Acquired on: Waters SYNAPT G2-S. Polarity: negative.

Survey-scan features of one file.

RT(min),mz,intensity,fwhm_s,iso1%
5.34,429.182,2.4e2,6,-
5.36,254.100,1.1e3,6,-
5.36,260.990,5.6e2,27,-
5.36,142.123,5.1e2,4,-
5.36,375.167,4.2e2,7,-
5.38,433.113,2.1e3,7,16
5.38,316.071,8.1e2,6,-
5.38,157.123,6.9e2,4,-
5.38,299.055,5.4e2,7,-
5.38,542.111,4.8e2,4,-
5.38,343.138,2.8e2,9,-
5.38,273.985,2.1e2,23,-
5.39,471.091,8.3e2,8,-
5.39,256.158,2.2e2,9,-
5.41,473.073,3.2e3,7,21
5.41,109.029,2.2e3,75,-
5.41,273.076,1.9e3,5,22
5.41,297.040,1.4e3,6,-
5.41,383.011,6.3e2,6,-
5.41,495.053,5.2e2,6,-
5.41,191.144,4.8e2,4,-
5.41,253.539,4.4e2,4,-
5.41,558.140,3.2e2,27,-
5.41,171.102,2.9e2,11,-
5.41,111.081,2.3e2,4,-
5.41,357.118,2.1e2,6,-
5.43,201.113,3.1e3,5,-
5.43,135.008,1.6e3,71,-
5.43,321.037,4.9e2,5,-
5.44,439.161,1.4e3,7,28
5.44,283.050,8.0e2,6,-
5.44,237.054,7.2e2,5,-
5.44,225.113,3.2e2,11,-
5.44,401.183,3.2e2,8,-
5.44,289.066,3.1e2,5,-
5.46,473.145,1.2e3,7,-
5.46,555.096,7.4e2,5,-
5.46,439.067,4.9e2,4,-
5.46,280.119,4.3e2,5,-
5.46,333.646,3.8e2,10,-
5.46,137.097,3.4e2,6,-
5.46,285.169,3.1e2,8,-
5.46,423.170,2.4e2,7,-
5.48,371.081,4.1e3,6,24
5.48,410.127,3.0e3,8,18
5.48,255.067,1.3e3,5,-
5.48,113.023,6.4e2,9,-
5.48,527.086,5.9e2,5,-
5.48,547.018,3.2e2,16,-
5.48,478.116,2.9e2,6,-
5.48,529.062,2.5e2,14,-
5.50,526.041,3.1e2,8,-
5.50,429.176,2.7e2,10,-
5.50,807.156,2.4e2,6,-
5.52,400.994,9.9e2,21,-
5.52,333.593,6.7e2,12,-
5.52,452.957,5.7e2,26,-
5.52,273.171,5.5e2,6,-
5.52,234.973,4.5e2,25,-
5.52,713.084,3.1e2,14,-
5.52,210.063,3.1e2,16,-
5.52,463.969,2.5e2,17,-
5.52,333.349,2.3e2,8,-
5.52,750.971,2.3e2,6,-
5.52,599.124,2.3e2,7,-
5.52,183.043,2.2e2,12,-
5.54,243.123,2.1e3,6,-
5.54,208.052,1.1e3,23,-
5.54,199.134,6.3e2,6,-
5.54,333.031,5.6e2,17,-
5.54,383.007,5.4e2,9,-
5.54,265.104,4.5e2,6,-
5.54,268.155,3.3e2,9,-
5.54,333.380,2.6e2,8,-
5.54,333.790,2.5e2,18,-
5.54,360.146,2.4e2,5,-
5.56,459.234,1.0e3,5,-
5.56,695.175,5.4e2,15,68
5.56,333.724,5.2e2,10,-
5.56,333.558,4.9e2,10,-
5.56,667.020,4.7e2,15,-
5.56,333.599,4.2e2,19,-
5.56,509.016,3.8e2,18,-
5.56,333.504,3.1e2,15,-
5.56,259.098,2.9e2,6,-
5.56,332.984,2.8e2,14,-
5.56,577.250,2.5e2,7,-
5.56,333.737,2.3e2,6,-
5.58,242.139,2.9e3,5,-
5.58,116.034,1.3e3,5,-
5.58,704.974,1.2e3,12,34
5.58,557.130,9.6e2,16,-
5.58,587.066,8.7e2,8,41
5.58,598.133,7.6e2,8,-
5.58,698.062,5.6e2,14,-
5.58,256.059,4.6e2,27,-
5.58,609.047,3.9e2,7,-
5.58,333.410,3.8e2,3,-
5.58,333.701,3.7e2,24,-
5.58,333.778,2.9e2,8,-
5.58,333.528,2.9e2,8,-
5.58,253.547,2.5e2,9,-
5.58,253.570,2.2e2,14,-
5.58,333.552,2.1e2,11,-
5.59,196.097,1.5e3,4,-
5.59,462.964,1.3e3,16,-
5.59,704.978,1.1e3,17,38
5.59,447.128,6.6e2,5,-
5.59,453.172,5.9e2,4,-
5.59,333.612,5.8e2,17,-
5.59,333.654,5.3e2,20,-
5.59,258.991,4.8e2,28,-
5.59,315.102,4.5e2,8,-
5.59,226.058,3.2e2,13,-
5.59,248.988,3.0e2,15,-
5.59,530.952,2.9e2,14,-
5.59,415.194,2.9e2,12,-
5.59,253.522,2.6e2,6,-
5.61,224.047,2.3e3,24,-
5.61,459.092,1.3e3,4,-
5.61,397.147,1.1e3,5,-
5.61,413.181,6.7e2,4,-
5.61,167.049,6.4e2,17,-
5.61,312.123,5.3e2,4,-
5.61,333.634,5.0e2,17,-
5.61,333.748,4.9e2,9,-
5.61,345.155,3.8e2,6,-
5.61,333.663,3.7e2,18,-
5.61,750.976,3.0e2,6,-
5.61,253.580,2.9e2,9,-
5.61,333.255,2.9e2,10,-
5.61,333.431,2.6e2,18,-
5.61,333.362,2.5e2,15,-
5.63,223.039,2.4e3,21,-
5.63,245.138,1.9e3,6,-
5.63,209.060,1.5e3,24,-
5.63,254.139,8.7e2,6,-
5.63,712.080,7.3e2,14,-
5.63,857.174,4.5e2,14,-
5.63,333.453,2.7e2,8,-
5.63,253.070,2.6e2,11,-
5.63,333.486,2.2e2,18,-
5.63,333.518,2.2e2,15,-
5.64,267.065,3.0e3,4,-
5.64,777.113,2.6e3,5,33
5.64,175.024,2.1e3,6,-
5.64,195.044,2.1e3,17,-
5.64,225.054,1.7e3,19,-
5.64,252.042,1.5e3,9,-
5.64,113.023,1.0e3,7,-
5.64,343.117,1.0e3,4,-
5.64,799.093,9.9e2,7,-
5.64,511.085,9.5e2,5,-
5.64,166.087,9.3e2,4,-
5.64,196.051,8.3e2,8,-
5.64,404.171,7.0e2,5,-
5.64,337.005,5.8e2,15,-
5.64,333.082,5.6e2,11,-
5.64,333.732,5.5e2,13,-
5.64,333.707,3.4e2,14,-
5.64,251.035,3.1e2,10,-
5.64,333.440,2.8e2,16,-
5.64,253.467,2.1e2,14,-
5.66,221.079,2.7e3,5,-
5.66,373.128,1.6e3,5,-
5.66,285.040,1.3e3,5,-
5.66,333.671,5.8e2,8,-
5.66,333.570,4.4e2,16,-
5.66,421.112,4.2e2,10,-
5.66,253.606,3.8e2,10,-
5.66,333.467,3.4e2,19,-
5.66,360.110,3.0e2,12,-
5.66,256.056,2.7e2,8,-
5.66,180.057,2.7e2,11,-
5.66,714.071,2.5e2,8,-
5.66,352.976,2.2e2,14,-
5.66,188.985,2.2e2,9,-
5.68,507.150,1.2e3,5,-
5.68,555.095,1.0e3,5,-
5.68,197.060,5.7e2,23,-
5.68,333.617,5.5e2,10,-
5.68,445.079,3.5e2,5,-
5.68,412.962,3.3e2,15,-
5.68,333.387,2.6e2,18,-
5.71,449.108,1.9e3,5,-
5.71,285.134,1.9e3,5,-
5.71,395.170,8.2e2,7,-
5.71,415.189,6.8e2,19,-
5.71,241.144,6.5e2,6,-
5.71,427.159,6.4e2,6,-
5.71,371.078,5.5e2,6,-
5.71,227.128,3.2e2,12,-
5.71,230.140,2.8e2,11,-
5.72,387.165,4.1e3,5,20
5.72,463.124,2.7e3,3,-
5.72,554.109,2.1e3,5,42
5.72,381.100,1.7e3,10,18
5.72,266.098,9.5e2,4,-
5.72,577.119,6.1e2,11,-
5.72,719.016,3.2e2,7,-
5.72,333.403,3.1e2,14,-
5.72,367.012,2.2e2,7,-
5.74,222.076,1.1e3,3,-
5.74,215.001,7.0e2,17,-
5.74,827.167,5.7e2,17,-
5.74,291.091,3.6e2,14,-
5.74,169.066,2.6e2,16,-
5.74,333.459,2.4e2,7,-
5.74,135.044,2.2e2,13,-
5.76,429.212,2.2e3,5,24
5.76,439.164,1.9e3,7,-
5.76,443.191,1.4e3,4,23
5.76,459.223,1.2e3,8,-
5.76,244.155,9.6e2,4,-
5.76,243.123,5.5e2,13,-
5.76,333.154,4.7e2,5,-
5.78,363.166,1.9e3,4,-
5.78,287.186,1.4e3,4,-
5.78,373.149,1.1e3,4,-
5.78,301.146,4.8e2,5,-
5.78,435.127,2.6e2,7,-
5.79,271.154,2.0e3,7,-
5.79,365.016,7.5e2,16,-
5.79,337.040,5.8e2,11,-
5.79,208.097,4.3e2,4,-
5.79,266.139,4.1e2,22,-
5.79,333.589,3.8e2,22,-
5.79,461.241,3.6e2,18,-
5.79,211.134,2.5e2,14,-
5.79,361.187,2.3e2,6,-
5.81,432.223,2.6e3,4,-
5.81,459.231,1.6e3,6,-
5.81,339.118,1.3e3,4,-
5.81,359.134,1.0e3,7,-
5.81,429.176,1.0e3,5,-
5.81,196.049,4.8e2,8,-
5.81,337.037,4.6e2,15,-
5.81,461.235,3.8e2,8,-
5.81,253.560,3.4e2,14,-
5.81,351.017,2.8e2,25,-
5.83,211.042,2.7e3,11,19
5.83,179.107,1.1e3,4,-
5.83,525.196,6.8e2,5,-
5.83,557.108,5.2e2,4,-
5.83,240.042,3.7e2,19,-
5.83,372.147,3.0e2,7,-
5.83,637.147,3.0e2,11,-
5.84,245.139,3.6e3,5,-
5.84,563.270,2.7e3,8,-
5.84,441.179,2.0e3,5,-
5.84,239.068,1.8e3,5,-
5.84,287.150,1.5e3,5,-
5.84,447.195,1.2e3,9,-
5.84,157.123,1.2e3,6,-
5.84,463.164,1.1e3,8,-
5.84,525.154,9.2e2,9,24
5.84,358.132,8.2e2,8,-
5.84,265.144,6.2e2,9,-
5.84,252.087,5.3e2,3,-
5.84,636.194,4.3e2,6,-
5.84,335.149,3.4e2,16,-
5.86,725.347,1.6e3,6,43
5.86,303.144,1.3e3,12,-
5.86,268.037,1.2e3,17,-
5.86,1037.381,9.0e2,5,-
5.86,287.106,9.0e2,10,-
5.86,425.216,8.9e2,9,-
5.86,621.109,8.7e2,11,-
5.86,427.196,5.7e2,25,-
5.86,369.118,4.6e2,8,-
5.86,163.039,3.5e2,10,-
5.89,525.034,2.2e3,20,30
5.89,431.228,2.0e3,7,-
5.89,403.197,1.6e3,5,-
5.89,503.084,1.3e3,5,-
5.89,287.185,1.1e3,7,-
5.89,389.180,1.1e3,6,-
5.89,227.128,9.1e2,8,-
5.89,417.212,8.9e2,15,-
5.89,333.154,6.9e2,6,-
5.89,195.046,5.2e2,11,-
5.89,167.107,4.9e2,7,-
5.89,383.043,4.6e2,9,-
5.89,363.182,3.8e2,6,-
5.89,475.088,3.8e2,8,-
5.89,299.185,3.6e2,13,-
5.89,332.116,3.4e2,6,-
5.89,477.105,2.5e2,13,-
5.91,449.109,3.6e3,5,-
5.91,445.244,3.5e3,5,25
5.91,284.150,2.9e3,5,-
5.91,407.173,2.0e3,3,-
5.91,185.118,1.2e3,9,-
5.91,268.155,1.2e3,5,-
5.91,445.207,1.1e3,6,-
5.91,363.201,8.8e2,5,-
5.91,318.138,8.5e2,7,-
5.91,433.207,8.2e2,8,-
5.91,362.163,7.6e2,13,-
5.91,273.076,7.1e2,4,-
5.91,397.186,7.0e2,12,-
5.91,325.128,6.0e2,10,-
5.91,371.113,5.2e2,5,-
5.91,243.159,5.1e2,5,-
5.91,295.155,4.6e2,11,-
5.91,637.138,4.5e2,17,-
5.91,300.091,4.3e2,6,-
5.92,387.165,2.2e3,4,-
5.92,373.186,1.6e3,5,-
5.92,345.156,9.1e2,13,-
5.92,392.171,7.0e2,5,-
5.92,225.112,6.7e2,8,-
5.92,397.147,5.1e2,10,-
5.92,162.022,4.3e2,15,-
5.94,198.113,3.9e3,8,-
5.94,303.217,2.8e3,5,-
5.94,429.211,2.2e3,11,26
5.94,797.154,1.6e3,13,51
5.94,1103.526,1.4e3,3,-
5.94,285.039,1.2e3,12,-
5.94,531.081,1.0e3,3,-
5.94,183.102,9.9e2,7,-
5.94,425.181,6.0e2,8,-
5.94,301.038,4.8e2,10,-
5.94,232.994,4.6e2,13,-
5.94,559.113,4.4e2,19,-
5.94,292.121,3.5e2,12,-
5.94,399.164,3.1e2,19,-
5.94,282.143,3.1e2,10,-
5.94,164.071,2.6e2,12,-
5.96,113.024,3.4e3,4,-
5.96,299.055,2.5e3,3,-
5.96,291.144,2.2e3,3,-
5.96,267.123,1.9e3,5,-
5.96,229.017,1.7e3,15,-
5.96,677.301,1.5e3,5,-
5.96,364.998,1.2e3,7,25
5.96,359.170,1.2e3,5,-
5.96,240.123,1.2e3,5,-
5.96,359.135,8.8e2,5,-
5.96,508.222,8.5e2,4,-
5.96,557.133,8.3e2,13,38
5.96,654.298,7.3e2,6,-
5.96,378.159,5.8e2,9,-
5.96,529.065,5.6e2,13,-
5.96,193.035,5.4e2,11,-
5.96,149.061,3.2e2,8,-
5.96,486.178,3.1e2,9,-
5.98,199.133,3.9e3,6,-
5.98,155.107,2.4e3,4,-
5.98,481.161,1.9e3,4,-
5.98,413.180,1.2e3,8,27
5.98,401.181,8.8e2,5,-
5.98,229.143,6.7e2,9,-
5.98,403.160,6.0e2,6,-
5.98,495.223,4.6e2,12,-
5.98,261.006,4.2e2,14,-
5.98,297.135,3.8e2,11,-
5.98,291.089,2.8e2,8,-
5.98,181.050,2.1e2,12,-
5.99,509.039,1.4e3,17,24
5.99,217.017,1.3e3,9,-
5.99,364.996,1.3e3,11,-
5.99,404.174,1.2e3,9,33
5.99,119.049,1.1e3,13,-
5.99,371.133,1.1e3,12,-
5.99,245.139,9.3e2,7,-
5.99,292.155,9.2e2,4,-
5.99,455.190,8.6e2,6,-
5.99,288.127,7.6e2,6,-
5.99,541.029,7.5e2,11,-
5.99,391.149,6.6e2,8,-
5.99,332.153,6.3e2,8,-
5.99,555.120,6.3e2,14,-
5.99,607.128,5.7e2,5,-
5.99,197.154,5.3e2,5,-
5.99,297.170,4.4e2,8,-
5.99,321.091,4.2e2,5,-
6.01,415.196,3.7e3,4,-
6.01,200.129,2.0e3,4,12
6.01,284.150,1.4e3,4,-
6.01,269.139,1.2e3,8,-
6.01,199.097,1.2e3,7,-
6.01,230.139,1.2e3,5,-
6.01,409.188,9.9e2,6,-
6.01,343.212,8.2e2,4,-
6.01,390.194,7.6e2,4,-
6.01,313.165,7.1e2,6,-
6.01,285.080,6.0e2,6,-
6.01,367.174,6.0e2,4,-
6.01,253.144,5.4e2,18,-
6.01,451.217,4.6e2,5,-
6.01,257.139,3.6e2,10,-
6.01,361.183,2.9e2,7,-
6.03,269.045,3.1e3,12,18
6.03,281.139,2.6e3,11,-
6.03,432.224,2.4e3,5,23
6.03,354.988,1.9e3,4,-
6.03,411.201,1.7e3,3,-
6.03,270.170,1.0e3,5,-
